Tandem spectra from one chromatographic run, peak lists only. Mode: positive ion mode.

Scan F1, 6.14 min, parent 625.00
[112.1122, 46]
[403.2300, 29]
[433.2770, 100]
[434.2809, 21]
[447.2562, 30]
[455.3515, 44]
[473.3618, 19]
[506.3560, 23]
[595.3660, 53]
[596.3695, 16]

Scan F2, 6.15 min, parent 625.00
[112.1124, 47]
[403.2305, 22]
[421.1835, 19]
[433.2771, 100]
[434.2806, 22]
[447.2559, 28]
[455.3517, 42]
[473.3618, 18]
[559.2513, 16]
[595.3658, 49]

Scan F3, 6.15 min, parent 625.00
[112.1123, 50]
[114.0915, 15]
[403.2299, 17]
[421.1829, 28]
[433.2768, 100]
[434.2804, 22]
[447.2558, 30]
[455.3510, 32]
[559.2509, 21]
[595.3654, 47]

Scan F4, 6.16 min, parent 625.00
[112.1123, 51]
[114.0917, 15]
[403.2301, 14]
[421.1834, 37]
[433.2768, 100]
[434.2800, 20]
[447.2562, 35]
[455.3510, 17]
[559.2511, 28]
[595.3652, 42]

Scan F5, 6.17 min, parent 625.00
[112.1122, 52]
[114.0918, 16]
[403.2310, 14]
[421.1834, 38]
[433.2771, 100]
[434.2806, 21]
[447.2561, 43]
[559.2510, 36]
[595.3653, 36]
[619.4380, 16]

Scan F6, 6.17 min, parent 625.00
[112.1124, 56]
[114.0919, 17]
[421.1830, 36]
[433.2770, 100]
[434.2809, 22]
[447.2563, 55]
[477.3027, 22]
[491.2818, 15]
[559.2513, 41]
[595.3660, 37]

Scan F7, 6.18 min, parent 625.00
[112.1123, 61]
[114.0914, 16]
[421.1832, 29]
[433.2769, 100]
[434.2808, 21]
[447.2563, 68]
[477.3029, 33]
[491.2820, 16]
[559.2509, 32]
[595.3653, 35]

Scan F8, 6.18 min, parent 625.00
[112.1123, 67]
[114.0917, 19]
[421.1835, 24]
[433.2773, 100]
[434.2807, 21]
[447.2565, 78]
[477.3033, 45]
[491.2819, 19]
[559.2521, 22]
[595.3655, 35]

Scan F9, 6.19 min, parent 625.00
[112.1125, 75]
[265.1076, 21]
[381.1307, 47]
[421.1830, 22]
[433.2768, 100]
[434.2803, 22]
[447.2562, 80]
[461.1418, 22]
[477.3032, 66]
[595.3656, 34]

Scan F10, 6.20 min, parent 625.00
[91.0546, 31]
[112.1124, 70]
[265.1076, 28]
[381.1310, 100]
[421.1836, 25]
[433.2772, 92]
[447.2567, 79]
[461.1419, 31]
[477.3034, 83]
[595.3657, 31]

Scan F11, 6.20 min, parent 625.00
[91.0545, 33]
[112.1122, 48]
[265.1072, 21]
[381.1305, 100]
[382.1342, 21]
[421.1830, 26]
[433.2769, 54]
[447.2561, 54]
[461.1414, 25]
[477.3029, 73]

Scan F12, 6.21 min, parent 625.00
[91.0545, 32]
[112.1122, 41]
[221.0922, 30]
[381.1305, 100]
[382.1340, 20]
[421.1826, 29]
[433.2766, 40]
[447.2559, 49]
[461.1416, 23]
[477.3028, 74]

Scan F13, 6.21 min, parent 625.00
[91.0544, 31]
[112.1122, 39]
[120.0808, 35]
[210.1490, 34]
[221.0921, 76]
[381.1305, 100]
[430.2330, 38]
[433.2764, 35]
[447.2563, 51]
[477.3029, 83]

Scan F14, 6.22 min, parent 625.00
[112.1123, 38]
[120.0810, 47]
[210.1487, 43]
[221.0922, 100]
[381.1304, 76]
[421.1825, 28]
[430.2332, 50]
[433.2765, 28]
[447.2561, 46]
[477.3029, 85]

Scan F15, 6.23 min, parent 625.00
[112.1123, 40]
[120.0809, 48]
[210.1488, 43]
[221.0920, 100]
[381.1301, 59]
[430.2328, 52]
[433.2765, 28]
[447.2557, 43]
[477.3026, 96]
[611.3074, 25]

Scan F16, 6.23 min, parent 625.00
[112.1124, 38]
[120.0807, 31]
[210.1486, 29]
[221.0921, 66]
[381.1304, 34]
[430.2332, 35]
[433.2761, 25]
[447.2557, 37]
[477.3026, 100]
[478.3065, 23]

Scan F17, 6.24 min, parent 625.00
[112.1123, 35]
[221.0925, 33]
[405.1891, 19]
[421.1829, 20]
[430.2339, 17]
[433.2767, 21]
[447.2563, 30]
[461.1415, 23]
[477.3030, 100]
[478.3066, 22]

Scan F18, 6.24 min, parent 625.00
[112.1121, 32]
[265.1076, 14]
[405.1893, 15]
[421.1824, 23]
[433.2770, 18]
[447.2556, 26]
[461.1415, 25]
[477.3026, 100]
[478.3063, 22]
[491.2814, 15]

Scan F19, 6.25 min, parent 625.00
[112.1122, 30]
[207.0656, 15]
[265.1077, 17]
[421.1827, 27]
[433.2773, 16]
[447.2560, 26]
[461.1413, 27]
[477.3029, 100]
[478.3064, 23]
[491.2820, 17]

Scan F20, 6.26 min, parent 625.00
[112.1123, 29]
[149.0236, 16]
[207.0656, 17]
[265.1076, 21]
[421.1830, 31]
[447.2560, 21]
[461.1416, 30]
[477.3027, 100]
[478.3065, 22]
[491.2820, 16]

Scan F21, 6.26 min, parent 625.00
[112.1123, 29]
[149.0235, 17]
[207.0654, 17]
[265.1072, 21]
[421.1827, 32]
[447.2566, 17]
[461.1413, 28]
[477.3028, 100]
[478.3068, 24]
[491.2823, 17]

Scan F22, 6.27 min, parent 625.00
[112.1121, 27]
[149.0233, 15]
[207.0655, 15]
[265.1074, 17]
[421.1824, 29]
[461.1412, 23]
[477.3022, 100]
[478.3063, 23]
[491.2819, 19]
[521.3278, 15]

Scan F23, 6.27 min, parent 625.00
[112.1122, 26]
[421.1827, 32]
[461.1418, 20]
[477.3028, 100]
[478.3065, 22]
[485.1777, 17]
[491.2817, 25]
[521.3287, 23]
[535.3074, 14]
[571.1782, 25]

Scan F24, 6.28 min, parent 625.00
[112.1120, 24]
[421.1822, 46]
[461.1408, 22]
[477.3022, 100]
[478.3059, 22]
[485.1772, 39]
[491.2814, 34]
[521.3278, 33]
[571.1774, 53]
[572.1801, 15]

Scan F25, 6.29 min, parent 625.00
[112.1124, 26]
[421.1826, 56]
[461.1414, 35]
[477.3028, 99]
[478.3066, 23]
[485.1777, 63]
[491.2817, 40]
[521.3288, 43]
[571.1779, 100]
[572.1810, 27]

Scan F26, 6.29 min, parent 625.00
[112.1122, 24]
[265.1097, 28]
[421.1827, 46]
[461.1414, 38]
[477.3026, 91]
[485.1776, 52]
[491.2820, 39]
[521.3284, 53]
[571.1776, 100]
[572.1807, 27]

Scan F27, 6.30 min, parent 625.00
[265.1102, 46]
[305.0991, 31]
[331.2738, 38]
[421.1823, 40]
[461.1412, 43]
[477.3025, 100]
[485.1771, 38]
[491.2817, 47]
[521.3284, 76]
[571.1772, 85]

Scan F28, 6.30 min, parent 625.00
[207.0653, 35]
[265.1096, 58]
[305.0995, 38]
[331.2739, 90]
[397.1257, 43]
[461.1412, 45]
[477.3024, 100]
[491.2813, 46]
[521.3286, 96]
[571.1777, 61]

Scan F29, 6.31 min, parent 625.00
[207.0653, 23]
[265.1087, 39]
[331.2741, 100]
[332.2772, 23]
[453.1151, 23]
[461.1414, 29]
[477.3026, 60]
[491.2821, 29]
[521.3289, 70]
[571.1776, 30]

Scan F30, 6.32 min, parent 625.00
[207.0652, 15]
[265.1080, 24]
[331.2743, 100]
[332.2773, 22]
[461.1416, 19]
[477.3027, 39]
[491.2823, 21]
[521.3291, 57]
[522.3329, 14]
[571.1782, 22]

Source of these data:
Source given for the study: cover crops
Study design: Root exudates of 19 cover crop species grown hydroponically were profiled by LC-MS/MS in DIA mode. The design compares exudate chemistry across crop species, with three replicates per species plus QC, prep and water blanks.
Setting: hydroponic
Method: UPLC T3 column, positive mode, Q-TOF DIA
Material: root exudate
Title: CoverCrop RootExudates LCMS/MS DIA
Keywords: cover crops, root exudates
Accession: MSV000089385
